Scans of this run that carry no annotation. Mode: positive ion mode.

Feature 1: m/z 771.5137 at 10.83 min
117.089 : 4.0
124.996 : 3.5
177.108 : 2.6
184.070 : 100.0
185.069 : 4.7
190.900 : 2.3
603.512 : 2.7
712.123 : 2.6
771.519 : 76.6

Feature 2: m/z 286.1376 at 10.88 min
115.051 : 22.1
115.963 : 10.1
116.969 : 6.3
117.958 : 4.9
118.963 : 4.2
133.973 : 4.9
135.041 : 49.7
136.047 : 2.9
143.047 : 24.8
151.095 : 6.1
159.038 : 3.9
171.040 : 25.0
172.044 : 3.9
173.057 : 10.0
174.059 : 2.5
192.868 : 4.7
201.051 : 100.0
202.055 : 9.1
202.870 : 2.5
203.055 : 3.6
210.881 : 9.9
212.866 : 2.5
215.884 : 2.8
228.891 : 16.4
229.890 : 3.4
230.885 : 9.9
233.896 : 6.6
235.889 : 5.5
238.874 : 5.5
240.872 : 2.7
246.895 : 5.0
251.903 : 7.0
256.887 : 4.0
258.883 : 3.9
284.288 : 4.5
286.139 : 23.1

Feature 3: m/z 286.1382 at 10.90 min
57.936 : 3.3
115.052 : 22.7
115.962 : 5.9
116.968 : 6.2
117.957 : 3.4
118.964 : 3.3
133.971 : 2.7
135.041 : 40.9
136.043 : 3.2
143.046 : 27.4
150.087 : 2.6
159.039 : 7.2
171.041 : 33.1
173.055 : 6.3
192.869 : 3.8
194.869 : 3.8
201.050 : 100.0
202.054 : 17.1
210.879 : 13.5
212.875 : 4.6
215.884 : 4.7
217.882 : 4.2
220.866 : 3.9
222.857 : 2.5
228.887 : 10.1
229.890 : 3.1
230.880 : 6.3
233.896 : 10.2
235.892 : 4.0
238.873 : 8.1
240.868 : 3.0
246.900 : 7.0
251.905 : 4.4
256.884 : 4.5
284.292 : 4.2
286.139 : 13.4

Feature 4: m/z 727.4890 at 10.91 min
89.056 : 3.8
190.899 : 5.0
727.486 : 100.0

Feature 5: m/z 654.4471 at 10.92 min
190.902 : 6.5
634.409 : 5.0
654.450 : 100.0

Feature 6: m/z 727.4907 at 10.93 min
141.160 : 6.7
190.896 : 3.3
685.417 : 3.3
727.488 : 100.0

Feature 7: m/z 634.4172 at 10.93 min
117.088 : 3.9
190.903 : 4.0
264.254 : 5.0
417.239 : 4.1
631.406 : 10.8
631.648 : 11.6
631.898 : 8.8
632.146 : 7.1
632.433 : 43.6
634.413 : 100.0

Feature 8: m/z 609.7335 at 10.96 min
133.080 : 4.3
236.234 : 4.6
371.226 : 4.4
402.366 : 5.1
606.686 : 7.9
609.735 : 100.0

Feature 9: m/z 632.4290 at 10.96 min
631.411 : 14.9
631.525 : 8.3
631.644 : 11.4
631.911 : 11.2
632.373 : 7.7
632.436 : 100.0

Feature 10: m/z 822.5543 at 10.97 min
184.064 : 4.9
819.523 : 13.4
819.859 : 26.7
820.210 : 9.9
820.534 : 11.3
820.855 : 4.3
822.551 : 100.0

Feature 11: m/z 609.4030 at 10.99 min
190.897 : 10.2
402.367 : 5.5
606.387 : 5.4
609.396 : 100.0

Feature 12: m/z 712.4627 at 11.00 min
711.410 : 7.9
712.126 : 100.0
712.462 : 95.6
712.740 : 9.3
712.797 : 70.0

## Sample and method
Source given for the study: food metagenome
MS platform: maXis
Study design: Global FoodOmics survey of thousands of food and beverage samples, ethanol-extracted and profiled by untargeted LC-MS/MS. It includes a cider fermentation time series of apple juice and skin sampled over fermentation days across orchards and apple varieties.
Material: food
Extract: ethanol-water
Method: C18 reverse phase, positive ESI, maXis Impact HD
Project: GFOP - Food - Plate1-26;28
Keywords: Food, Global FoodOmics, GFOP, Beverage
MassIVE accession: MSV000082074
